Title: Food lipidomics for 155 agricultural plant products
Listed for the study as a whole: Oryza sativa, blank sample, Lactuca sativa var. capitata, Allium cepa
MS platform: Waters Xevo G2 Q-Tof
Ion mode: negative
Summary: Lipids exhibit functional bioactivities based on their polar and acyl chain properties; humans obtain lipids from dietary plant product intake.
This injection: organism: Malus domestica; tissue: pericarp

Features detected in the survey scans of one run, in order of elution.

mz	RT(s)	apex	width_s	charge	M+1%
107.024	725	1.2e2	2	-	-
299.205	725	5.6e2	4	-	-
115.001	725	2.0e2	2	-	-
320.722	725	2.9e2	2	-	-
231.932	726	2.5e2	2	-	-
219.848	726	3.0e2	1	-	-
106.042	726	2.9e2	1	-	-
134.034	726	2.2e2	2	-	-
322.720	726	3.0e2	1	-	-
142.882	727	4.0e2	2	-	-
195.813	727	2.9e2	2	-	-
696.470	727	1.1e2	2	-	-
204.935	727	1.6e2	1	-	-
146.965	727	5.8e2	2	-	-
322.715	727	5.5e2	2	-	-
177.915	727	2.1e2	2	-	-
109.037	728	2.9e2	2	-	-
115.003	728	2.1e2	2	-	-
147.030	728	1.7e2	3	-	-
133.040	728	1.5e2	1	-	-
187.944	729	2.0e2	2	-	-
243.899	729	1.9e2	2	-	-
299.202	730	3.8e2	2	1	33
324.713	730	3.5e2	1	-	-
322.723	730	2.0e2	2	-	-
219.849	730	3.9e2	1	-	-
201.958	730	2.4e2	2	-	-
320.716	730	3.9e2	2	-	-
139.008	730	3.0e2	2	-	-
123.054	730	1.4e2	3	-	-
144.880	730	3.3e2	3	-	-
299.205	731	4.4e2	2	-	-
146.033	731	3.5e2	1	-	-
195.810	731	2.1e2	4	-	-
197.812	731	1.4e2	1	-	-
187.943	731	2.0e2	2	-	-
691.436	731	1.7e2	2	-	-
134.035	731	1.4e2	2	-	-
182.841	731	2.5e2	4	-	-
102.929	731	1.1e2	2	-	-
669.468	731	1.8e2	5	-	-
695.475	732	2.7e2	2	-	-
106.043	733	1.2e2	2	-	-
324.709	733	1.9e2	6	-	-
187.937	733	3.0e2	2	-	-
101.935	733	2.3e2	2	-	-
243.895	733	1.8e2	3	-	-
119.946	733	1.1e2	2	-	-
243.953	734	2.7e2	2	-	-
197.802	734	3.5e2	2	-	-
133.013	734	2.9e2	2	-	-
139.009	734	2.0e2	2	-	-
182.835	734	1.6e2	2	-	-
322.717	734	5.1e2	4	-	-
255.823	735	1.1e2	2	-	-
299.200	735	5.6e2	6	-	-
134.034	735	2.2e2	1	-	-
245.952	736	2.1e2	1	-	-
146.878	736	2.4e2	2	-	-
115.003	736	2.1e2	1	-	-
197.810	736	5.1e2	2	-	-
147.025	736	1.6e2	1	-	-
124.048	737	2.8e2	3	-	-
318.720	737	1.9e2	2	-	-
146.965	737	5.2e2	4	-	-
243.951	737	2.2e2	1	-	-
133.016	738	4.2e2	3	-	-
115.005	738	1.6e2	3	-	-
221.842	738	3.1e2	2	-	-
187.863	738	1.0e2	3	-	-
138.021	739	3.0e2	1	-	-
134.036	739	1.6e2	3	-	-
320.717	739	3.0e2	3	-	-
219.844	739	2.2e2	1	-	-
157.929	739	1.2e2	1	-	-
121.040	739	1.3e2	1	-	-
148.053	739	9.7e1	2	-	-
187.944	740	3.3e2	1	-	-
159.976	740	1.8e2	1	-	-
123.054	740	3.0e2	1	-	-
695.467	740	2.0e2	2	-	-
231.930	740	3.2e2	1	-	-
195.813	740	1.9e2	4	-	-
142.886	741	2.6e2	2	-	-
669.450	741	1.6e2	5	-	-
121.038	741	1.6e2	3	-	-
144.884	741	3.8e2	5	-	-
147.032	741	1.9e2	2	-	-
161.890	741	1.4e2	1	-	-
142.883	742	3.0e2	4	-	-
322.717	743	5.1e2	5	-	-
158.972	743	6.0e2	3	-	-
136.050	743	1.8e2	3	-	-
197.812	744	3.9e2	2	-	-
139.008	744	2.3e2	2	-	-
182.839	744	2.0e2	3	-	-
106.045	744	3.0e2	2	-	-
144.880	745	2.8e2	2	-	-
219.848	745	2.8e2	2	-	-
119.947	745	1.4e2	3	-	-
